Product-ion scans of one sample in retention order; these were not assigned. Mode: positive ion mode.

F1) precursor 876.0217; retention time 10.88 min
576.5061 | 999
602.5215 | 951
578.5232 | 887
577.5159 | 526
575.5048 | 519
601.5171 | 462
604.5316 | 137
858.7544 | 107
603.5345 | 87
840.7490 | 69
858.7954 | 64
574.5934 | 35
263.2357 | 32
858.8636 | 32
788.5704 | 26
602.6263 | 25
245.2238 | 23
830.7170 | 21
264.2414 | 21
788.6577 | 21
788.6172 | 21
339.2992 | 20

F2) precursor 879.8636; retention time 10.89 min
606.5526 | 999
578.5215 | 874
580.5370 | 872
577.5177 | 497
605.5487 | 497
579.5328 | 482
862.7908 | 31

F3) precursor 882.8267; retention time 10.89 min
882.8265 | 999
580.5328 | 323
578.5219 | 230
581.5349 | 219
579.5228 | 195
606.5489 | 179
608.5571 | 177
609.5683 | 149
605.5448 | 123
607.5494 | 117
577.5076 | 101
582.5394 | 101
583.5531 | 57
606.5219 | 33
553.5083 | 32
608.5193 | 25
879.9686 | 23
552.4986 | 21
880.0377 | 15
577.6985 | 12
592.5264 | 9
582.5698 | 8

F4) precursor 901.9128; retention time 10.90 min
602.5238 | 999
602.6308 | 892
884.7806 | 715
601.5160 | 556
604.5338 | 444
603.5156 | 209
884.8710 | 202
601.5438 | 195
252.2738 | 171
628.5322 | 170
883.7867 | 168
577.5205 | 163
884.7303 | 152
884.9178 | 135
603.5354 | 123
600.5037 | 111
883.7488 | 101
813.6297 | 97
604.5108 | 84
604.6392 | 84
603.5708 | 83
602.5957 | 68
628.5051 | 57
898.8542 | 34
814.6122 | 32
184.0701 | 30

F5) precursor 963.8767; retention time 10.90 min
102.1290 | 999
88.1130 | 342
579.5325 | 295
946.8188 | 226
103.1315 | 120
618.5828 | 89
960.7057 | 74
606.5511 | 59
89.1146 | 51
291.2316 | 36
655.4735 | 31
114.0959 | 26
103.0872 | 24

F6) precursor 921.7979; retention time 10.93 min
921.8035 | 999
620.5629 | 629
909.7915 | 443
619.5603 | 365
607.5743 | 326
621.5734 | 306
648.5699 | 262
622.5706 | 220
625.5197 | 183
605.5513 | 144
909.8181 | 133
834.5849 | 127
633.5739 | 111
604.5499 | 108
886.7631 | 87
622.6022 | 37
608.5540 | 36
59.0645 | 23

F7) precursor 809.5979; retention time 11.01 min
749.5732 | 999
809.5897 | 563
369.3510 | 514
381.2321 | 132
321.2087 | 112
767.5884 | 85
339.2164 | 57
184.0734 | 43
750.5638 | 42
147.1135 | 27

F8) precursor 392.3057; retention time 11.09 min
149.0234 | 999
150.0273 | 495
167.0337 | 111
280.1619 | 69
168.0373 | 43
279.1569 | 28
289.9497 | 27
113.1339 | 25
121.0322 | 25
271.9411 | 23

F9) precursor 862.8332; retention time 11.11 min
589.5558 | 999
565.5546 | 703
563.5334 | 698
577.5200 | 657
575.5034 | 216
605.5558 | 163
561.5264 | 146
591.5661 | 145
845.7957 | 139
761.5898 | 101
603.5345 | 90
579.5362 | 84
563.4908 | 48
605.5342 | 45
647.6346 | 28
591.5286 | 27
551.5054 | 26
617.5710 | 23
605.5818 | 23
184.0777 | 22
370.3549 | 21
827.6963 | 21
818.5413 | 21
780.5706 | 21
743.6150 | 20

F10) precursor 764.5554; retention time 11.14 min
764.5648 | 999
579.5372 | 373
102.1273 | 132
369.3457 | 58
369.3699 | 37
184.0756 | 20
579.5059 | 19
667.2730 | 8

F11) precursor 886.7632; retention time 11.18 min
886.7650 | 999
165.0910 | 181
429.3690 | 159
458.3982 | 46
785.5895 | 10
179.1053 | 9
869.7608 | 8
599.4864 | 6
205.1188 | 6

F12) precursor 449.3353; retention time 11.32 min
449.3400 | 999
59.0637 | 953
284.9600 | 126
102.1293 | 50
317.1074 | 44
199.9282 | 35

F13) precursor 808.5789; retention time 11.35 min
808.5786 | 999
184.0746 | 139
369.3623 | 35

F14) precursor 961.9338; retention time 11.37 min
662.6133 | 999
604.5380 | 503
661.6110 | 489
688.6266 | 445
664.6279 | 338
603.5315 | 288
576.5043 | 234
660.5981 | 200
687.6261 | 178
663.6271 | 150
575.5004 | 134
578.5211 | 108
577.5146 | 70
659.5881 | 69
606.5500 | 67
944.8710 | 64
690.6434 | 63
605.5447 | 36
659.6130 | 28

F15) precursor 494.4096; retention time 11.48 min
102.1292 | 999
103.1308 | 449
494.4118 | 346
421.2431 | 98
104.1397 | 65
88.1118 | 63
327.2218 | 52
104.1306 | 49
60.0827 | 30
149.0303 | 23

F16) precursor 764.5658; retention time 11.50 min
764.5696 | 999
579.5373 | 531
102.1272 | 93

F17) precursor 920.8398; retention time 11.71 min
623.5748 | 999
920.8430 | 710
647.5763 | 126
369.3531 | 83
647.6238 | 58
367.3402 | 33
621.5568 | 21

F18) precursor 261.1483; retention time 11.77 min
98.9772 | 999
99.9784 | 235
139.9988 | 216
158.9969 | 191
160.0377 | 188
141.0025 | 176
116.9864 | 147
201.0601 | 131
242.9749 | 116
220.0538 | 110
178.0507 | 99
261.1519 | 90
200.9170 | 79
159.9962 | 70
156.9824 | 70
201.0041 | 53
200.0567 | 52
99.0029 | 37
56.9798 | 28

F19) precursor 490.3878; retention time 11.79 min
371.2369 | 999
490.3869 | 534
335.1128 | 266
100.1125 | 146
405.1865 | 73
310.9907 | 64
278.1431 | 61
102.1328 | 55
455.3199 | 39
88.1138 | 34

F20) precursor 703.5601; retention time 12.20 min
703.5630 | 999
615.4732 | 248
685.5541 | 174
335.2190 | 65
184.0733 | 50
614.4656 | 45
632.4777 | 38
563.4415 | 33
247.1339 | 28
317.2095 | 26
686.5699 | 24
603.4719 | 19
372.0980 | 15
686.5529 | 15
371.0982 | 15
429.0897 | 13
355.0680 | 12
446.1169 | 10
356.0743 | 10
341.0190 | 9
195.0985 | 8
319.2230 | 7

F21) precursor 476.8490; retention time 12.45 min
459.2810 | 999
133.0830 | 269
441.3422 | 109
88.1145 | 97

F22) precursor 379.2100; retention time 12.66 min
214.9536 | 999
258.9687 | 597
149.0238 | 337
258.9565 | 291
256.9619 | 249
257.0015 | 221
300.8896 | 150
276.9674 | 144
172.9433 | 136
275.0129 | 114
232.9655 | 105
196.9444 | 97
274.9781 | 86
257.9686 | 83
276.9604 | 57
300.8744 | 45
107.9669 | 36

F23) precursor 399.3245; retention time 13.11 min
399.3248 | 999
338.9673 | 658
256.9646 | 226
381.3125 | 189
356.9799 | 136
339.1552 | 119
173.0945 | 85
274.9745 | 61
299.1621 | 48
199.0721 | 45
382.3749 | 30
145.1046 | 30
102.1268 | 26
180.9751 | 21
57.0723 | 19
382.2044 | 18
88.1138 | 17
317.2025 | 16
279.0613 | 15

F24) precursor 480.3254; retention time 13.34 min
88.1136 | 999
89.1163 | 327
102.1286 | 93
297.0814 | 79
223.0641 | 78
281.0523 | 77
463.1384 | 59
207.0306 | 42
463.3964 | 40
371.0984 | 38
355.0679 | 29
376.2100 | 24

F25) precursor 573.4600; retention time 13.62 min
573.4637 | 999
59.0626 | 278
513.2006 | 60
415.2640 | 40
182.1879 | 31
88.1146 | 31
513.1578 | 30
183.1909 | 18
471.1880 | 14

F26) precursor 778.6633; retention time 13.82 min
743.6233 | 999
778.6583 | 778
761.6286 | 312
491.3411 | 192
473.3286 | 150
221.0473 | 129
237.0436 | 101
507.3380 | 51
725.6159 | 44
479.3052 | 41
760.6436 | 38
731.5802 | 26
489.3208 | 25
239.0606 | 24
225.0071 | 24
461.2859 | 24
253.0379 | 22
116.1441 | 22
209.0098 | 20

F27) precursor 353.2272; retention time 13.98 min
353.2296 | 999
232.9224 | 23
293.0615 | 17
292.9932 | 15
262.0959 | 10
292.8627 | 7
232.9865 | 7
88.1124 | 6
190.9173 | 6
292.9255 | 6
149.0230 | 6
280.0955 | 6

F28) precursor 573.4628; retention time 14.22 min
573.4667 | 999
59.0635 | 289
513.1951 | 123
471.1923 | 69
182.1881 | 69
556.4063 | 60
513.1713 | 58
412.3568 | 52
513.1398 | 43
453.1959 | 41
453.1764 | 27
513.2325 | 14
183.1902 | 13
88.1133 | 6

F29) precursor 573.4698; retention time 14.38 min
573.4651 | 999
59.0631 | 302
513.1450 | 49
469.1835 | 35
182.1921 | 29
453.1827 | 23
415.2741 | 22
88.1138 | 18
513.1754 | 12
513.2329 | 12

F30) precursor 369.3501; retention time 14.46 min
266.9793 | 999
369.3520 | 706
164.9535 | 275
192.9601 | 97
182.9639 | 95
147.1163 | 73
161.1324 | 69
221.0054 | 43
327.0812 | 40
249.0430 | 39
309.1617 | 35
243.2105 | 35
267.0528 | 33
88.1119 | 31
95.0863 | 30
109.1022 | 30
334.2811 | 29
217.1954 | 26
352.1829 | 25
178.9602 | 21
233.2274 | 20
149.1321 | 20

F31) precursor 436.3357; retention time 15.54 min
271.9762 | 999
149.0236 | 757
436.3405 | 530
289.9924 | 336
221.0093 | 314
419.2349 | 231
229.9353 | 214
187.9176 | 212
256.9635 | 181
102.1275 | 157
88.1134 | 132
213.9365 | 124
71.0896 | 119
376.0235 | 109
289.9793 | 96
419.3144 | 58
334.0014 | 52
275.1629 | 47
227.9525 | 43
85.1017 | 26

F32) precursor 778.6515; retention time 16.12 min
743.6204 | 999
778.6576 | 683
761.6307 | 247
491.3400 | 204
473.3266 | 147
221.0476 | 114
237.0428 | 89
731.5837 | 55
507.3300 | 40
725.6107 | 38
479.3060 | 37
760.6464 | 36
209.0099 | 34
239.0559 | 27
461.2934 | 27
489.3193 | 24
255.0512 | 22
253.0401 | 21

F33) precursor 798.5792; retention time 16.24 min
391.2837 | 999
149.0228 | 223
798.5833 | 118
279.1583 | 96
167.0331 | 76
261.1494 | 39
738.4073 | 25
113.1335 | 24

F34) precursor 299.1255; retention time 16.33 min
187.0010 | 999
130.9383 | 893
299.1221 | 604
243.0630 | 365
96.9514 | 146
59.0628 | 65
180.9794 | 64
57.0727 | 56
153.0130 | 55
239.0005 | 51
238.9381 | 32
98.9783 | 25
217.0213 | 21

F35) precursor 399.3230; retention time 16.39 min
399.3236 | 999
338.9680 | 495
381.3164 | 229
256.9650 | 162
299.1591 | 91
173.0983 | 74
356.9835 | 71
339.1526 | 61
274.9720 | 49
296.2964 | 34
199.0718 | 33
88.1127 | 31
180.9788 | 28
57.0736 | 25
382.3638 | 23
338.8818 | 22
294.9822 | 20
128.9473 | 19
339.0306 | 17
234.9041 | 16
253.9056 | 15
339.2138 | 13
279.0583 | 12

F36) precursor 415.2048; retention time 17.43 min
415.2081 | 999
88.1143 | 108
119.0834 | 38
294.9204 | 38
89.1158 | 36
354.9413 | 34
102.1286 | 31
128.9537 | 31
303.1510 | 25
303.0813 | 25
292.8923 | 25
256.9636 | 23
355.0104 | 21
250.9642 | 17
214.9576 | 16
190.9065 | 15
355.1128 | 14
292.8650 | 13
274.9699 | 12
312.9637 | 6
295.2113 | 6

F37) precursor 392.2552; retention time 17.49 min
149.0234 | 999
150.0265 | 484
167.0334 | 111
168.0370 | 56
280.1630 | 53
271.9399 | 36
71.0873 | 32
279.1602 | 23
121.0289 | 21
57.0727 | 21

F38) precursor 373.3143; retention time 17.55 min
373.3161 | 999
271.9400 | 980
356.1140 | 683
270.9736 | 500
268.9692 | 201
289.9524 | 176
166.9518 | 150
263.2362 | 147
245.2251 | 142
88.1138 | 121
329.0436 | 117
312.9454 | 91
98.9757 | 90
204.9978 | 74
59.0627 | 70
102.1277 | 59
109.0696 | 54
294.8711 | 44
268.9862 | 42
105.0282 | 40
103.1310 | 39
107.0860 | 27
286.9791 | 22
286.9958 | 22
269.0013 | 21
263.0143 | 21
247.0410 | 20

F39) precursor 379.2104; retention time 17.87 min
149.0236 | 999
258.8702 | 937
214.9570 | 738
360.8518 | 538
318.9536 | 506
319.1368 | 450
164.9224 | 283
98.9802 | 251
319.0166 | 225
292.8993 | 216
276.9749 | 209
275.0990 | 209
262.8842 | 204
232.9570 | 192
298.8920 | 163
298.0150 | 163
258.8923 | 152
256.9567 | 151
257.0042 | 151
246.9169 | 148
240.9062 | 147
316.8776 | 112
276.8716 | 105
254.9212 | 101
216.2478 | 93
318.9191 | 84
172.9376 | 83
172.9487 | 83

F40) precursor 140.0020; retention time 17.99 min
98.9797 | 999
56.9690 | 159
116.9862 | 84
54.9855 | 43
71.9529 | 27

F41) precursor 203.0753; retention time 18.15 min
101.0089 | 999
82.9997 | 628
143.0561 | 388
119.0206 | 243
143.0181 | 187
161.0660 | 155
161.0286 | 81
203.0739 | 70
143.0332 | 42
84.0024 | 32
111.0060 | 27
125.0258 | 26

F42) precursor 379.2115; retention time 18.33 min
214.9535 | 999
232.9659 | 282
256.9651 | 211
275.0082 | 134
172.9436 | 115
274.9708 | 103
258.9449 | 94
258.9662 | 90
149.0229 | 82
257.0057 | 76
196.9460 | 71
257.9730 | 69
258.9813 | 61
154.9300 | 59
318.9924 | 53
256.9945 | 45
276.9555 | 44
276.9669 | 41
318.9583 | 39
198.9585 | 38
216.9508 | 37
98.9860 | 28
379.2169 | 24
336.9835 | 23
318.8651 | 22

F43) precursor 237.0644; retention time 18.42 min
98.9760 | 999
158.9964 | 522
159.0327 | 198
177.0067 | 144
219.0545 | 104
116.9676 | 90
195.0372 | 76
177.0430 | 70
116.9868 | 60
219.0182 | 57
54.9880 | 26
56.9677 | 25
71.9546 | 25
219.0931 | 23

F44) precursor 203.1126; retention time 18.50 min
101.0099 | 999
82.9986 | 515
119.0197 | 301
143.0565 | 260
161.0665 | 239
143.0188 | 189
203.1124 | 151
161.0297 | 146
125.0273 | 82
83.9998 | 65
111.0031 | 58
184.9986 | 42
161.9649 | 41
143.0351 | 37
169.0472 | 32
123.0827 | 31
173.1060 | 24
144.0173 | 22

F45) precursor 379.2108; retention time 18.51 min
214.9538 | 999
256.9662 | 253
232.9639 | 186
172.9437 | 173
258.9598 | 160
274.9759 | 160
275.0110 | 91
276.9735 | 84
149.0273 | 83
196.9412 | 82
257.0034 | 64
98.9744 | 52
154.9336 | 52
319.0016 | 49
257.9658 | 29
319.0162 | 27
292.9908 | 26
214.9824 | 23
214.9969 | 23
276.9538 | 23
230.9041 | 22

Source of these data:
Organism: Homo sapiens
Run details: material: plasma; clinical group: metabolic syndrome; time: visit 1
Project: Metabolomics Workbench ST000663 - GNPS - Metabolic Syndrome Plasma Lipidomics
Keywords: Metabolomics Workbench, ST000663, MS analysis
